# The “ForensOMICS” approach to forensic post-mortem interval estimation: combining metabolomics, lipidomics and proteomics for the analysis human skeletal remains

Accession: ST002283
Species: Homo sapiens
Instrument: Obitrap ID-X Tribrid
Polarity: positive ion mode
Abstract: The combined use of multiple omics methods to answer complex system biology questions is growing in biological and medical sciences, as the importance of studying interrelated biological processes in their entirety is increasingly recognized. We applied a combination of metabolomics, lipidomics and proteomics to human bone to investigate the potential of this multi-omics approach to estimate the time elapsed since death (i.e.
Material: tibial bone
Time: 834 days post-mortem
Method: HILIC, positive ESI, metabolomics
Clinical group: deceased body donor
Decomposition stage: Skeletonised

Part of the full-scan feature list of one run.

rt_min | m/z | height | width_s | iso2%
3.27 | 236.0998 | 1.3e5 | 3 | -
3.27 | 314.1799 | 1.3e5 | 5 | -
3.27 | 201.9750 | 1.3e5 | 19 | -
3.27 | 112.0752 | 9.4e4 | 5 | -
3.27 | 159.0911 | 8.6e4 | 6 | -
3.27 | 397.2802 | 8.4e4 | 5 | -
3.27 | 158.0806 | 7.0e4 | 17 | -
3.27 | 259.1756 | 7.0e4 | 3 | -
3.27 | 128.1177 | 6.9e4 | 4 | -
3.27 | 146.1170 | 6.8e4 | 3 | -
3.27 | 475.2175 | 6.6e4 | 6 | -
3.27 | 271.1390 | 5.2e4 | 3 | -
3.28 | 137.1068 | 1.7e5 | 3 | -
3.30 | 418.1440 | 1.6e5 | 7 | -
3.30 | 498.1656 | 9.1e4 | 5 | -
3.30 | 149.1068 | 6.1e4 | 6 | -
3.31 | 154.0680 | 6.3e4 | 3 | -
3.31 | 295.1390 | 6.0e4 | 6 | -
3.32 | 156.1126 | 3.1e5 | 3 | 8
3.32 | 190.0968 | 2.2e5 | 3 | -
3.32 | 546.4863 | 1.3e5 | 4 | -
3.32 | 306.1437 | 1.0e5 | 5 | -
3.32 | 143.0810 | 9.8e4 | 6 | -
3.32 | 129.0653 | 8.7e4 | 7 | -
3.32 | 312.1543 | 6.2e4 | 7 | -
3.33 | 282.1437 | 1.2e5 | 6 | -
3.33 | 299.1703 | 8.4e4 | 7 | -
3.33 | 197.1277 | 5.1e4 | 7 | -
3.34 | 578.1873 | 1.7e5 | 6 | -
3.34 | 178.0776 | 1.5e5 | 7 | -
3.34 | 134.0959 | 1.4e5 | 4 | -
3.34 | 159.1122 | 1.4e5 | 4 | -
3.34 | 258.0994 | 6.8e4 | 8 | -
3.34 | 618.1981 | 6.2e4 | 7 | -
3.34 | 338.1215 | 5.8e4 | 6 | -
3.36 | 111.0912 | 1.4e5 | 5 | -
3.36 | 231.1695 | 9.5e4 | 5 | -
3.37 | 185.0914 | 3.0e5 | 5 | -
3.37 | 276.1068 | 1.4e5 | 5 | -
3.37 | 116.1065 | 1.3e5 | 5 | -
3.37 | 327.1652 | 1.0e5 | 7 | -
3.37 | 225.1225 | 6.3e4 | 7 | -
3.38 | 355.1603 | 2.5e5 | 5 | -
3.38 | 257.1123 | 1.0e5 | 5 | -
3.38 | 144.1014 | 6.0e4 | 6 | -
3.38 | 153.0653 | 5.6e4 | 6 | -
3.39 | 213.1226 | 3.4e5 | 11 | -
3.39 | 253.1273 | 2.3e5 | 5 | -
3.39 | 397.2073 | 2.1e5 | 4 | -
3.39 | 384.2236 | 1.9e5 | 5 | -
3.39 | 128.0701 | 1.8e5 | 4 | -
3.39 | 240.1333 | 1.6e5 | 4 | -
3.39 | 157.0966 | 1.4e5 | 9 | -
3.39 | 287.1704 | 1.3e5 | 3 | -
3.39 | 406.2054 | 1.3e5 | 4 | -
3.39 | 170.1282 | 1.3e5 | 5 | -
3.39 | 522.9992 | 1.3e5 | 4 | -
3.39 | 705.0100 | 1.2e5 | 7 | -
3.39 | 313.1859 | 1.1e5 | 3 | -
3.39 | 238.1177 | 1.1e5 | 9 | -
3.39 | 332.2281 | 1.1e5 | 2 | -
3.39 | 226.1178 | 9.8e4 | 7 | -
3.39 | 252.0948 | 9.4e4 | 5 | -
3.39 | 335.1698 | 9.1e4 | 5 | -
3.39 | 377.1427 | 8.7e4 | 4 | -
3.39 | 394.3517 | 8.4e4 | 8 | -
3.39 | 296.1594 | 8.4e4 | 4 | -
3.39 | 173.4603 | 8.3e4 | 4 | -
3.39 | 651.1191 | 8.2e4 | 5 | -
3.39 | 271.1755 | 7.8e4 | 2 | -
3.39 | 636.4443 | 7.7e4 | 10 | -
3.39 | 383.2647 | 7.4e4 | 7 | -
3.39 | 464.3720 | 7.4e4 | 3 | -
3.39 | 625.7268 | 7.2e4 | 3 | -
3.39 | 339.1654 | 6.9e4 | 5 | -
3.39 | 429.2808 | 6.8e4 | 2 | -
3.39 | 400.2182 | 6.5e4 | 4 | -
3.39 | 343.1967 | 6.5e4 | 4 | -
3.39 | 442.2649 | 6.2e4 | 3 | -
3.39 | 367.1971 | 6.1e4 | 4 | -
3.39 | 578.7444 | 6.0e4 | 3 | -
3.39 | 398.2389 | 5.9e4 | 5 | -
3.39 | 628.3814 | 5.8e4 | 5 | -
3.39 | 611.3859 | 5.6e4 | 6 | -
3.39 | 877.6619 | 5.4e4 | 38 | -
3.39 | 361.1491 | 5.3e4 | 3 | -
3.39 | 325.1495 | 5.2e4 | 5 | -
3.40 | 270.1439 | 1.9e5 | 6 | -
3.40 | 298.1852 | 1.2e5 | 3 | -
3.40 | 455.2603 | 1.1e5 | 3 | -
3.40 | 209.1012 | 1.1e5 | 4 | -
3.40 | 602.4408 | 9.8e4 | 16 | -
3.40 | 254.1589 | 9.8e4 | 2 | -
3.40 | 524.4505 | 7.3e4 | 10 | -
3.40 | 309.1528 | 6.8e4 | 4 | -
3.40 | 185.1278 | 6.3e4 | 11 | -
3.40 | 246.1076 | 5.4e4 | 4 | -
3.40 | 342.1651 | 5.2e4 | 6 | -
3.40 | 429.2446 | 5.2e4 | 5 | -
3.41 | 273.1911 | 8.9e4 | 3 | -
